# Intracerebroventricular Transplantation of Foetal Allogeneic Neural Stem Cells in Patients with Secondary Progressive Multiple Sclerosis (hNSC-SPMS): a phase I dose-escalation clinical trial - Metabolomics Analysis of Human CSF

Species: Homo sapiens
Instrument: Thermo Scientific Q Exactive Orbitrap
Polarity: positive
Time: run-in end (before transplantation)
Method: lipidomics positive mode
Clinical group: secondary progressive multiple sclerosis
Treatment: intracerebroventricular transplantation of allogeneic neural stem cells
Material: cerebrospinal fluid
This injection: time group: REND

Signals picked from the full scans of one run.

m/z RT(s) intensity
430.6965 11 4.9e6
432.6935 11 4.9e6
372.7378 11 4.3e6
132.0768 11 4.1e6
162.1124 11 3.4e6
490.6522 11 3.3e6
312.7821 11 2.6e6
434.6906 11 2.4e6
370.7407 11 2.3e6
782.4415 11 1.6e6
780.4443 11 1.4e6
147.0764 11 1.1e6
169.0583 11 1.0e6
204.1230 11 1.0e6
181.0083 11 5.6e5
164.9205 11 2.9e5
256.8205 12 1.1e7
254.8235 12 8.3e6
258.8177 12 5.4e6
198.8621 12 5.2e6
196.8651 12 5.1e6
314.7792 12 4.0e6
374.7348 12 3.5e6
316.7763 12 2.6e6
200.8591 12 1.5e6
138.9064 12 1.4e6
383.1158 12 1.3e6
140.9034 12 9.5e5
244.0792 12 8.8e5
306.9575 12 5.7e5
364.8652 12 5.2e5
364.9161 12 5.1e5
241.1546 12 5.0e5
400.7764 12 4.8e5
366.9131 12 4.5e5
592.7056 12 3.8e5
248.9988 12 3.5e5
177.1022 12 3.1e5
564.7827 12 2.8e5
714.6139 12 2.6e5
738.6580 12 2.4e5
160.1332 12 2.2e5
214.1414 13 2.0e6
219.0266 13 1.0e6
178.8989 13 8.9e5
238.8546 13 8.3e5
236.8576 13 7.7e5
354.7717 13 7.4e5
400.8636 13 6.3e5
378.8162 13 6.2e5
412.7303 13 5.8e5
302.8291 13 5.4e5
180.8960 13 5.1e5
470.9124 13 4.7e5
344.9020 13 4.0e5
164.9479 13 3.9e5
502.7465 13 3.2e5
804.8004 13 3.0e5
584.7495 13 3.0e5
442.7910 13 2.8e5
478.7024 13 2.4e5
411.0934 13 2.3e5
485.1122 14 8.3e5
304.8262 14 5.5e5
524.7939 14 3.7e5
458.8482 14 3.5e5
444.7880 14 3.2e5
386.8293 14 3.2e5
606.7964 14 3.0e5
549.9251 14 3.0e5
582.7517 14 2.4e5
385.9189 14 2.3e5
256.0150 16 1.1e7
192.1595 16 1.4e6
260.0092 16 1.1e6
338.9205 16 2.3e5
203.0525 17 1.2e7
220.9095 17 9.0e6
222.9065 17 5.9e6
191.0402 17 4.8e6
420.8266 17 3.4e6
418.8296 17 2.7e6
278.8680 17 2.7e6
280.8651 17 2.6e6
396.7823 17 2.3e6
502.8298 17 2.1e6
302.9125 17 1.9e6
478.7854 17 1.8e6
360.8710 17 1.7e6
362.8680 17 1.6e6
422.8237 17 1.6e6
560.7885 17 1.5e6
394.7852 17 1.5e6
338.8238 17 1.5e6
135.0029 17 1.4e6
398.7793 17 1.4e6
274.9644 17 1.3e6
476.7884 17 1.2e6
536.7440 17 1.2e6
480.7825 17 1.2e6
162.9508 17 1.1e6
336.8265 17 1.1e6
618.7470 17 1.0e6
562.7856 17 1.0e6
538.7411 17 9.5e5
558.7914 17 9.3e5
224.9036 17 9.1e5
596.6996 17 8.2e5
282.8621 17 7.9e5
594.7025 17 7.9e5
620.7442 17 7.7e5
644.7885 17 7.4e5
700.7498 17 7.1e5
534.7470 17 6.6e5
236.8834 17 6.6e5
678.7025 17 5.8e5
702.7469 17 5.6e5
676.7055 17 5.5e5
652.6610 17 5.3e5
654.6581 17 5.3e5
175.1190 17 5.3e5
175.0577 17 5.2e5
616.7500 17 5.2e5
782.7528 17 5.1e5
238.8805 17 4.7e5
516.6938 17 4.6e5
760.7054 17 4.4e5
540.7382 17 4.3e5
758.7085 17 4.2e5
736.6611 17 4.2e5
276.9616 17 4.2e5
698.7529 17 3.9e5
598.6966 17 3.9e5
656.6550 17 3.6e5
734.6639 17 3.6e5
436.8005 17 3.5e5
482.7798 17 3.5e5
712.6165 17 3.4e5
794.6199 17 3.3e5
250.9200 17 3.3e5
840.7115 17 3.3e5
424.8206 17 3.2e5
274.7915 17 3.2e5
680.6998 17 3.1e5
622.7412 17 3.1e5
474.8819 17 2.8e5
263.0737 17 2.7e5
472.8846 17 2.7e5
818.6645 17 2.6e5
646.7860 17 2.6e5
450.8372 17 2.4e5
332.9230 17 2.3e5
792.6224 17 2.3e5
704.7444 17 2.2e5
244.9539 18 3.0e7
442.8741 18 3.9e6
384.9154 18 3.2e6
524.8774 18 2.3e6
386.9124 18 2.1e6
500.8328 18 1.7e6
584.8329 18 1.7e6
608.8771 18 1.3e6
582.8359 18 1.3e6
446.8680 18 1.2e6
642.7914 18 1.2e6
304.9095 18 1.2e6
666.8358 18 1.1e6
504.8269 18 1.1e6
205.0683 18 1.0e6
664.8387 18 8.6e5
640.7944 18 8.2e5
225.0345 18 8.1e5
586.8300 18 7.9e5
724.7943 18 7.6e5
528.8714 18 6.0e5
746.8416 18 5.5e5
159.0628 18 5.4e5
726.7914 18 5.2e5
668.8328 18 5.2e5
806.7971 18 4.9e5
722.7972 18 4.7e5
610.8743 18 4.4e5
784.7497 18 4.2e5
460.8452 18 3.5e5
808.7943 18 3.4e5
388.9092 18 3.2e5
842.7090 18 3.0e5
331.0029 18 2.9e5
864.7557 18 2.9e5
496.9293 18 2.9e5
518.8041 18 2.6e5
149.0185 18 2.6e5
866.7530 18 2.5e5
434.8034 18 2.4e5
924.7115 18 2.4e5
506.8252 18 2.4e5
542.8483 18 2.3e5
500.7496 18 2.3e5
466.9187 19 4.5e6
136.0481 19 4.2e6
